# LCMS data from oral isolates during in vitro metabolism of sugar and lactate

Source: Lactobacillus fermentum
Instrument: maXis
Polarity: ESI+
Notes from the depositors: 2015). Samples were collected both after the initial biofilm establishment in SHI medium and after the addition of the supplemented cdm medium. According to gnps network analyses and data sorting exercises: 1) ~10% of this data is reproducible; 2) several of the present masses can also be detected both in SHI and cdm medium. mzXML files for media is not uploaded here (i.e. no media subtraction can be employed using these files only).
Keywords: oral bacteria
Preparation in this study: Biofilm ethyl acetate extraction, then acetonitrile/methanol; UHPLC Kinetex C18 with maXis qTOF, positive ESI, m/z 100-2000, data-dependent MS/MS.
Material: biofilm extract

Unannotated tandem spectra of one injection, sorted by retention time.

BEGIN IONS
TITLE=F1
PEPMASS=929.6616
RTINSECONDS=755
116.052 24
118.048 11
172.116 88
280.272 9
399.190 100
400.196 27
401.193 24
542.492 14
553.253 11
553.428 12
554.462 19
666.470 33
667.481 11
725.556 40
726.566 10
727.554 18
793.548 14
794.546 11
END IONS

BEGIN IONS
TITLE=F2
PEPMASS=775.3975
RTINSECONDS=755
116.052 16
164.001 5
172.115 65
173.117 7
184.071 22
236.161 5
236.920 5
261.139 5
360.242 5
399.193 100
400.194 23
401.191 17
463.354 6
491.318 5
542.500 5
673.525 5
772.588 7
773.649 5
END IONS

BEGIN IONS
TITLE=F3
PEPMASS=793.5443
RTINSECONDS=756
146.980 53
172.116 36
184.074 34
184.889 14
264.275 13
415.268 16
508.578 25
542.488 100
543.488 44
544.492 16
666.478 34
667.483 27
725.556 96
726.554 65
727.562 38
791.570 13
791.613 16
793.538 58
END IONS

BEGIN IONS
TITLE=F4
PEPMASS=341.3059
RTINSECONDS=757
125.000 14
135.002 16
184.075 100
185.077 14
186.073 9
239.229 5
256.270 8
256.972 12
264.269 40
265.271 25
266.274 12
267.191 6
295.890 13
321.204 14
324.157 9
339.280 10
341.302 27
END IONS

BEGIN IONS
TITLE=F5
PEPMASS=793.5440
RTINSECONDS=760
127.145 10
146.980 25
158.961 8
185.070 8
243.223 8
415.186 15
502.490 10
542.489 71
543.490 25
606.563 9
666.487 27
667.480 16
725.552 100
726.558 62
727.536 16
790.638 10
791.621 8
793.550 19
END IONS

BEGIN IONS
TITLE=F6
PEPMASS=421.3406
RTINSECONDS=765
130.061 7
149.017 7
167.082 8
184.076 14
186.886 8
226.956 6
240.095 7
254.252 9
264.267 7
308.801 7
327.182 9
330.661 8
349.249 7
371.372 8
381.255 7
400.075 10
406.403 8
421.340 100
END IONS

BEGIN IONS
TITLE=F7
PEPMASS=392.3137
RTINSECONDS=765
107.094 7
140.055 7
162.943 10
172.116 12
180.951 9
221.872 9
260.121 8
310.315 10
318.255 7
322.851 7
351.260 9
371.263 37
371.407 8
371.766 17
380.273 10
387.792 9
389.275 8
392.311 100
END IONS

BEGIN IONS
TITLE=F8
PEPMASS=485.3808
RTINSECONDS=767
134.072 12
156.134 12
204.946 10
215.182 12
217.955 11
228.228 11
232.074 10
283.260 17
311.299 15
345.066 10
371.251 12
445.328 16
455.169 14
466.285 10
479.319 10
483.182 16
483.343 11
485.380 100
END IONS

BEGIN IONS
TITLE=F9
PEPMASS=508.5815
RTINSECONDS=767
136.115 14
172.113 11
194.940 11
217.098 14
241.129 11
264.268 11
293.321 11
339.081 13
347.288 11
350.749 19
365.311 14
371.257 11
435.242 15
463.791 15
468.221 11
499.433 14
506.337 12
508.580 100
END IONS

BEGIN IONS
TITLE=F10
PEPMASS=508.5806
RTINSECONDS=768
184.067 11
215.129 9
242.286 13
270.312 8
271.322 9
283.285 11
299.154 10
360.371 9
374.828 11
374.922 12
427.331 11
449.224 10
467.194 9
503.778 11
505.450 9
506.486 9
506.569 14
508.580 100
END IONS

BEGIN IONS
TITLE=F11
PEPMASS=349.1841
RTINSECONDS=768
125.001 23
166.059 13
167.993 18
184.072 100
256.261 9
264.268 93
264.304 9
281.009 8
281.166 10
282.890 9
303.188 14
308.251 14
326.024 9
332.277 10
335.313 10
343.282 11
343.814 9
349.183 96
END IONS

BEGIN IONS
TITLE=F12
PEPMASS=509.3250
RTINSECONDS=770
129.993 74
189.140 67
212.000 76
212.145 77
214.167 83
278.087 90
296.088 96
298.239 86
339.198 90
381.327 69
408.789 79
465.206 91
466.216 83
467.291 67
471.088 77
483.344 100
506.461 93
507.322 70
END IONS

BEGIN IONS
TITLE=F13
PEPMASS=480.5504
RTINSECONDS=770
116.052 15
158.958 13
258.278 15
291.157 14
306.918 13
334.308 14
339.290 15
374.381 14
403.263 13
439.131 14
441.299 14
445.855 17
452.443 13
474.308 15
477.326 20
478.328 31
478.439 26
480.549 100
END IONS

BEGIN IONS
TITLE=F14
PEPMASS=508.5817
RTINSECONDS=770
145.986 7
219.206 7
254.083 6
260.895 7
270.304 7
278.081 6
283.128 7
295.093 7
296.110 7
339.286 6
383.343 11
392.300 8
448.351 7
465.339 8
467.196 10
470.212 8
506.465 13
508.580 100
END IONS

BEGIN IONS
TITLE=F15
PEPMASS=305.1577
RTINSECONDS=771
121.011 9
200.156 8
263.195 5
265.136 5
303.147 12
303.313 7
305.157 100
END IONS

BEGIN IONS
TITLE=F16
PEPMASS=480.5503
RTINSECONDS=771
116.054 16
162.948 11
182.069 11
245.163 13
249.203 11
253.009 13
254.282 14
271.240 13
280.292 16
283.262 12
295.219 12
391.162 13
400.797 14
409.328 11
441.295 12
478.329 17
478.436 52
480.547 100
END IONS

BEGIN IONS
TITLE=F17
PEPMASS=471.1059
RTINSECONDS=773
116.053 31
118.048 9
159.117 9
160.047 9
172.115 37
200.954 9
208.075 7
243.080 10
270.982 7
286.026 9
341.239 8
357.235 7
432.990 7
445.301 7
453.350 9
468.363 14
468.466 7
471.103 100
END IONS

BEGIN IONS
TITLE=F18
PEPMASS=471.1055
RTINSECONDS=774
116.055 7
117.060 5
128.055 3
135.000 3
172.115 25
200.943 4
204.092 3
226.949 3
270.972 3
289.037 3
402.432 4
428.236 3
438.319 3
450.460 3
468.360 3
468.453 4
469.373 4
471.105 100
END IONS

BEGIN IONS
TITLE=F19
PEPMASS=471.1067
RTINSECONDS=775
116.054 24
172.115 35
174.105 9
192.933 9
200.952 24
226.945 8
227.076 19
241.160 9
252.193 10
286.044 12
336.924 12
404.923 10
431.166 78
432.163 19
450.955 11
468.453 11
469.465 9
471.104 100
END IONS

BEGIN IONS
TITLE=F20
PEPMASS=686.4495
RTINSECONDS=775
124.078 12
150.130 10
172.115 10
184.073 43
195.003 12
339.290 25
350.250 13
365.280 10
384.210 11
390.277 10
411.929 11
497.260 10
525.338 10
549.496 14
684.348 10
684.482 15
684.642 10
686.447 100
END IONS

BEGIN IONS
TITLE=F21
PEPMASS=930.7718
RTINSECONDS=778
116.056 4
172.113 8
518.417 3
522.603 100
523.606 54
524.609 12
542.499 4
543.493 4
666.487 5
667.506 3
725.565 5
726.565 6
END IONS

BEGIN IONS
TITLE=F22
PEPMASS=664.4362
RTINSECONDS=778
109.103 65
117.096 51
173.118 43
174.110 45
200.954 47
252.266 42
311.268 42
311.314 48
409.169 44
460.883 51
523.514 58
620.929 42
646.628 52
661.420 57
661.469 50
661.589 43
662.572 100
662.581 65
END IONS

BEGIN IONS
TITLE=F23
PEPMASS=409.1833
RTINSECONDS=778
116.055 6
118.054 4
118.071 4
121.105 4
129.147 4
135.007 4
142.164 5
172.118 100
173.127 9
174.116 8
184.076 20
189.000 6
204.089 42
205.091 5
255.074 4
264.270 11
369.280 9
407.345 5
END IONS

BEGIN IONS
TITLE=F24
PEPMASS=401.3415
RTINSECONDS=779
107.047 14
119.088 12
123.120 13
175.113 34
177.164 15
184.076 25
259.178 14
272.113 20
278.144 14
293.148 13
324.298 13
367.002 16
371.243 15
375.256 13
377.004 14
378.989 14
389.754 15
401.340 100
END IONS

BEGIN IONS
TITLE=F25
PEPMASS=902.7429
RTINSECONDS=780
129.096 9
172.117 13
173.082 8
219.097 8
309.994 8
406.944 7
411.184 10
462.372 8
468.445 7
473.098 11
494.564 100
495.569 44
522.599 8
543.451 7
557.407 7
648.501 7
652.596 11
899.694 8
END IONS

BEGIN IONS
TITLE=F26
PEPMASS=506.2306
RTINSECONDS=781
135.000 12
150.129 11
175.054 11
193.151 11
256.298 12
302.155 16
327.150 15
335.124 11
350.306 13
414.187 10
437.882 11
441.362 12
465.344 11
502.346 14
503.372 11
503.426 12
504.443 31
506.228 100
END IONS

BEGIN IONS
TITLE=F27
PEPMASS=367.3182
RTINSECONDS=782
107.088 4
125.007 5
153.124 4
184.075 13
184.097 4
217.110 5
229.086 4
265.270 4
278.280 4
284.295 4
313.258 5
315.322 4
329.234 7
342.248 4
352.399 4
365.134 22
365.202 4
367.318 100
END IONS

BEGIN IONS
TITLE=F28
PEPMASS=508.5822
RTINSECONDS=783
116.061 5
167.993 6
172.114 6
184.078 6
220.044 4
257.304 6
318.795 4
377.070 4
465.336 5
466.345 4
471.100 10
483.804 4
491.539 6
505.409 6
506.230 11
506.468 6
506.705 4
508.580 100
END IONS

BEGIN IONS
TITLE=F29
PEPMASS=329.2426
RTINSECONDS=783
121.101 7
135.000 10
164.152 7
173.155 7
261.127 11
268.266 16
271.231 11
285.280 18
286.285 47
287.144 8
287.288 8
289.151 9
289.245 7
303.286 9
309.206 10
310.310 9
327.232 8
329.243 100
END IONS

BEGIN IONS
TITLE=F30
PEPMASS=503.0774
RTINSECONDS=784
116.054 12
118.048 3
172.115 100
173.119 13
174.110 6
439.128 4
461.334 5
500.511 3
501.337 5
501.412 3
503.073 15
END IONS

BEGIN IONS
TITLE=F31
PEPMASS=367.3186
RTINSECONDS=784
119.088 15
135.114 10
171.067 11
184.072 10
184.883 10
278.290 9
309.126 14
324.318 13
325.209 12
328.223 12
329.246 21
339.184 12
339.756 9
349.282 9
365.140 54
365.285 17
365.691 10
367.316 100
END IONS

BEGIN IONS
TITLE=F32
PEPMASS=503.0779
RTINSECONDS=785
116.053 17
172.116 100
173.117 9
174.114 5
441.133 3
461.333 4
462.339 4
462.345 4
500.504 4
501.258 4
503.075 16
END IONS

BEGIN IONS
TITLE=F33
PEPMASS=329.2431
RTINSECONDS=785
109.103 10
125.131 8
137.003 8
159.119 6
285.280 8
286.282 17
289.257 8
305.299 9
325.815 8
326.329 5
327.247 11
329.243 100
END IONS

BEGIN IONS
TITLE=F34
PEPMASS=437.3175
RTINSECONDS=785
128.012 12
157.099 6
184.075 14
198.140 6
241.219 6
310.308 8
310.338 7
329.230 6
332.293 7
367.316 6
391.170 6
393.267 6
399.280 6
412.321 6
434.217 6
435.323 18
435.371 10
437.316 100
END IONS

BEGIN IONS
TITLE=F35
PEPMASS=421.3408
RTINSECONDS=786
115.084 10
123.118 4
150.127 3
162.017 3
183.018 4
184.072 6
184.891 4
219.173 5
226.952 6
262.250 3
290.285 3
308.262 4
310.316 4
337.178 4
341.206 4
360.317 4
377.290 7
421.340 100
END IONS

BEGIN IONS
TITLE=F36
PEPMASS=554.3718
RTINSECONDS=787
148.932 7
158.961 9
423.370 7
483.370 7
499.411 7
510.456 7
511.347 10
511.401 7
543.344 7
550.605 7
551.301 7
551.368 7
551.622 9
552.367 7
552.504 13
552.540 22
552.633 10
554.369 100
END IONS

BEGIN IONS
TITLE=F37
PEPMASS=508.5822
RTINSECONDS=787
116.056 5
172.115 4
175.012 4
177.111 5
221.137 4
258.867 4
270.312 5
278.177 4
361.346 4
365.086 4
381.321 5
415.767 4
474.793 4
492.541 4
505.449 4
506.474 8
506.553 5
508.580 100
END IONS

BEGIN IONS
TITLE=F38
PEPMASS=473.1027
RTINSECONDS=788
116.052 10
117.054 8
121.099 8
135.002 13
168.996 8
172.116 72
173.121 9
189.164 9
270.979 15
386.128 9
425.330 9
453.333 8
471.102 100
471.245 31
471.321 11
471.366 25
471.432 9
473.105 91
END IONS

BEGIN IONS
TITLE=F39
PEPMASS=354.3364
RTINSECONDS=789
109.104 3
113.078 3
123.118 3
140.150 3
184.074 16
226.948 3
264.268 7
264.922 2
265.270 5
298.316 2
311.296 2
313.292 4
314.309 3
331.346 2
343.785 3
352.354 5
352.390 3
354.336 100
END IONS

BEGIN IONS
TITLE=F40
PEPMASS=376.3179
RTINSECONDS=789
112.088 10
265.175 7
288.174 11
306.894 10
307.979 9
309.991 4
332.974 7
341.210 9
350.358 10
361.097 7
374.344 10
376.316 100
END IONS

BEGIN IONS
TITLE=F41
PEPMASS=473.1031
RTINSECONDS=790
116.052 35
167.997 8
172.116 54
173.120 16
174.110 9
198.981 8
220.100 9
270.976 16
286.043 8
359.031 8
406.334 9
433.007 10
470.109 10
470.453 8
471.104 71
471.250 11
471.464 13
473.102 100
END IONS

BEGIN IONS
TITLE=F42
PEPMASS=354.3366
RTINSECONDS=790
102.046 7
125.136 6
158.971 7
179.098 7
184.071 27
185.078 5
189.129 7
256.266 7
264.264 13
271.247 5
295.281 8
306.919 7
316.256 6
325.191 7
331.307 6
341.199 6
352.348 10
354.336 100
END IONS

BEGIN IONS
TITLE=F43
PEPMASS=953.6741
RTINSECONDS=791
255.154 7
321.248 6
406.961 8
427.924 8
471.098 8
494.561 9
495.563 9
568.499 8
599.467 7
616.570 6
635.531 7
648.516 7
699.535 6
752.512 7
764.571 8
809.659 7
938.791 6
953.671 100
END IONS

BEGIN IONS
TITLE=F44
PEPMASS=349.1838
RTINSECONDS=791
87.875 6
152.974 9
154.915 9
164.140 8
184.069 18
190.986 9
214.042 6
236.932 9
250.250 17
264.262 10
267.234 7
282.061 9
303.223 6
349.183 100
END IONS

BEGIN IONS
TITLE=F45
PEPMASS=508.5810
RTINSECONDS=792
150.127 3
172.112 3
189.159 3
252.266 3
256.299 14
257.298 3
270.313 9
275.267 4
305.978 3
339.224 3
420.276 3
465.456 3
467.920 3
469.440 3
491.266 3
506.467 5
506.562 3
508.582 100
END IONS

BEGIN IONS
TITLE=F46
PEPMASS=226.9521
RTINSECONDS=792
91.048 42
114.094 24
126.961 35
149.126 42
158.966 100
167.166 35
184.202 31
208.169 30
211.126 28
225.136 52
END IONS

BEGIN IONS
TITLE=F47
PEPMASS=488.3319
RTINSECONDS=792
150.086 8
172.118 12
177.172 10
226.949 14
270.985 9
279.097 8
352.901 8
362.187 8
439.341 8
445.308 18
447.320 11
449.376 8
459.341 10
471.258 11
486.184 9
486.232 8
486.376 9
488.333 100
END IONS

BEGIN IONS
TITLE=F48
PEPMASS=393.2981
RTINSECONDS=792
124.023 13
149.027 13
184.071 9
185.168 9
199.136 10
225.100 9
235.238 11
264.281 11
265.953 8
294.987 8
313.174 8
372.270 10
373.281 13
378.211 8
391.209 12
391.268 9
391.308 12
393.297 100
END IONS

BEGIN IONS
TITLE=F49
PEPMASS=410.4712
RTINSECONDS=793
172.112 15
180.135 8
186.084 8
204.093 9
214.246 7
226.215 8
231.205 9
250.175 9
254.776 7
264.266 23
274.884 8
318.014 9
343.128 8
351.189 7
367.238 6
371.263 7
408.375 8
410.470 100
END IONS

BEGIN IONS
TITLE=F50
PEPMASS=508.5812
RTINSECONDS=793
232.093 3
246.118 4
254.287 3
256.298 3
270.316 6
270.975 3
272.294 3
282.275 3
294.867 3
365.197 3
467.349 5
469.350 3
489.282 3
505.362 3
505.457 5
506.374 3
506.468 5
508.582 100
END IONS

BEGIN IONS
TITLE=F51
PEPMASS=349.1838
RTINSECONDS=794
143.001 5
151.126 5
184.073 12
187.109 5
199.093 5
218.196 6
237.288 4
260.150 5
264.252 3
264.275 4
345.238 4
347.229 4
347.295 4
349.182 100
END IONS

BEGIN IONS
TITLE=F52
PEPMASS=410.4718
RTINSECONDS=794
131.084 7
135.005 7
175.149 5
184.077 8
185.072 6
186.225 8
250.181 4
265.271 13
271.237 6
284.251 5
336.247 4
345.244 5
364.288 6
372.297 5
388.749 7
398.851 7
408.282 4
410.471 100
END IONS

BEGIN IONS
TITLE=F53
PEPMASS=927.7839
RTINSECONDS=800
166.081 6
216.917 6
261.131 11
262.138 5
471.251 7
472.255 6
475.387 100
476.388 48
477.332 7
477.389 16
479.341 6
495.577 6
522.591 5
666.504 5
855.676 5
870.686 5
924.736 5
925.648 6
END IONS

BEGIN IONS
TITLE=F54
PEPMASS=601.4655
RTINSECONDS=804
150.128 4
171.119 2
172.109 2
250.055 2
270.975 2
328.934 2
339.187 2
434.242 2
464.872 2
485.385 2
487.299 2
560.498 2
563.366 2
563.440 3
569.357 2
598.555 2
599.494 11
601.464 100
END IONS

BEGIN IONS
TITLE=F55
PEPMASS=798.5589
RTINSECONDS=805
121.087 4
136.112 100
137.114 17
184.072 12
END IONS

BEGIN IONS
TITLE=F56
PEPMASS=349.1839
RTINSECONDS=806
124.998 7
150.124 9
160.087 6
164.139 6
174.107 4
184.078 8
234.927 7
270.274 7
320.150 5
344.759 4
346.309 3
347.095 7
347.125 4
347.167 13
347.210 7
347.344 4
349.183 100
END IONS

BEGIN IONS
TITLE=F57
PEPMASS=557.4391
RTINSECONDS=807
143.091 4
150.129 3
151.141 4
158.094 3
191.187 4
226.950 5
282.281 17
310.310 4
334.010 4
491.444 3
515.436 3
517.432 4
518.445 6
538.549 3
555.392 10
555.550 4
555.589 3
557.440 100
END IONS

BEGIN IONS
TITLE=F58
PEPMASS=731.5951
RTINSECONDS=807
111.117 6
125.000 5
150.130 5
184.074 100
185.079 10
308.295 6
587.539 7
589.554 37
590.557 17
591.569 5
661.602 4
686.436 36
687.440 32
727.559 6
728.510 5
728.557 11
729.565 10
731.599 27
END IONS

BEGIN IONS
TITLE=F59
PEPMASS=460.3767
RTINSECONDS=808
150.129 18
176.997 21
203.075 19
250.159 19
280.299 24
281.133 30
330.209 18
354.861 18
393.205 32
418.964 19
420.289 21
442.819 24
452.317 21
457.309 20
457.367 19
458.367 21
458.478 19
460.376 100
END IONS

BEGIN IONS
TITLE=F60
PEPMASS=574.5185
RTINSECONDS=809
136.113 7
167.991 8
226.958 7
316.139 7
346.126 14
357.256 17
462.340 7
495.567 7
512.672 7
531.454 10
535.245 11
548.455 12
571.493 8
571.551 7
571.630 6
572.400 10
572.519 14
574.514 100
END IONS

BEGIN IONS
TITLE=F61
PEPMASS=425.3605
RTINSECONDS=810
135.072 3
167.988 2
174.152 3
196.109 2
197.010 3
202.988 2
218.912 2
229.001 2
270.978 2
299.234 3
356.047 3
385.312 2
387.291 2
422.401 2
423.186 3
423.305 3
423.379 3
425.361 100
END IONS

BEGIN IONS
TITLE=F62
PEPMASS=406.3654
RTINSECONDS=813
135.004 7
137.131 6
160.090 6
167.993 8
184.071 15
212.145 6
226.952 9
240.224 8
264.268 7
270.978 16
322.258 7
333.156 6
340.031 6
391.339 10
398.350 7
399.161 8
404.333 7
406.365 100
END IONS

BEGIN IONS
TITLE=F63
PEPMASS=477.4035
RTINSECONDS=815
134.998 2
200.141 2
214.217 2
225.157 2
228.233 2
240.898 3
256.268 3
257.263 2
282.273 7
310.302 2
433.318 2
439.287 2
474.313 2
474.417 2
475.323 7
475.382 10
475.735 2
477.402 100
END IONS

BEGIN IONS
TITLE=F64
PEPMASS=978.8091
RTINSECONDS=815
226.955 5
261.130 5
315.146 5
318.209 6
381.127 6
441.297 23
442.297 10
475.111 5
495.563 5
498.895 5
522.599 6
527.330 6
560.501 100
561.504 35
562.500 5
614.377 15
775.556 9
975.628 6
END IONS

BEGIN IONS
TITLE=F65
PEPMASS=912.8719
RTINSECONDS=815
270.980 5
359.224 4
441.291 4
442.293 5
494.565 100
495.567 47
496.572 6
497.573 4
850.663 4
909.627 3
909.701 4
910.510 4
910.719 4
END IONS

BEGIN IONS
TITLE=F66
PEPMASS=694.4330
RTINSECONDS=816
122.095 10
136.117 12
150.127 66
396.146 10
424.137 100
425.146 18
426.145 17
441.289 11
657.385 11
691.444 19
691.496 13
691.545 13
691.605 16
692.455 12
692.505 15
692.599 12
692.689 10
694.427 63
END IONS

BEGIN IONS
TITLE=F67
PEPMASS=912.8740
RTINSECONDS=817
218.917 3
441.299 5
493.378 4
494.565 100
495.567 38
496.574 11
775.539 4
END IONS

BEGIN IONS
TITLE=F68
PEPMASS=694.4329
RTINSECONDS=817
136.109 10
150.129 32
184.072 9
226.955 10
301.144 10
396.141 20
424.139 100
425.145 29
426.136 26
441.291 14
551.537 13
637.470 9
691.522 9
691.540 10
691.783 11
692.472 27
692.583 18
694.427 73
END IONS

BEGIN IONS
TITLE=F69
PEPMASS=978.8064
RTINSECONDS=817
168.921 10
217.109 11
268.295 10
270.974 9
336.926 10
441.297 31
442.305 38
560.501 100
561.418 9
561.502 80
562.509 11
563.508 10
826.605 10
836.654 10
851.675 13
974.479 9
975.585 11
978.816 11
END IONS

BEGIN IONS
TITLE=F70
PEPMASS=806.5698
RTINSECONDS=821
146.980 10
150.127 17
184.071 15
210.095 7
315.154 7
325.234 8
385.231 7
417.073 8
441.298 100
442.300 20
500.328 8
624.517 7
739.862 7
752.534 7
772.504 7
803.642 8
804.576 10
806.565 33
END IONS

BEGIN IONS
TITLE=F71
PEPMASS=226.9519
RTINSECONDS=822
90.976 66
107.084 62
110.100 66
114.976 71
115.964 64
129.148 63
130.955 63
138.972 63
158.961 100
163.968 76
166.156 54
167.146 68
173.114 52
184.097 53
184.205 67
197.113 100
211.135 69
225.205 68
END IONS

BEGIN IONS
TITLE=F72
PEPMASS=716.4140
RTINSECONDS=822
124.018 7
124.995 9
137.113 9
150.129 8
151.132 10
184.075 22
185.076 9
226.956 14
514.246 7
576.506 8
577.511 19
577.529 8
577.544 18
647.543 8
676.546 8
714.542 16
714.651 12
716.409 100
END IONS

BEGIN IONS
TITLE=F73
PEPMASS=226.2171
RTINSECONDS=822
98.959 7
105.067 10
109.099 11
115.117 11
116.974 14
142.124 13
145.957 12
156.079 10
158.972 18
167.146 9
183.086 9
185.210 10
209.112 14
224.131 8
226.216 100
END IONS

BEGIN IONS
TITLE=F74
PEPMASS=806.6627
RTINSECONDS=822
146.983 5
184.074 13
238.937 4
388.350 4
389.353 6
421.326 4
441.297 100
442.298 41
443.301 10
449.050 5
601.533 6
602.410 4
737.620 4
748.534 6
763.587 4
803.592 5
804.533 5
804.618 6
END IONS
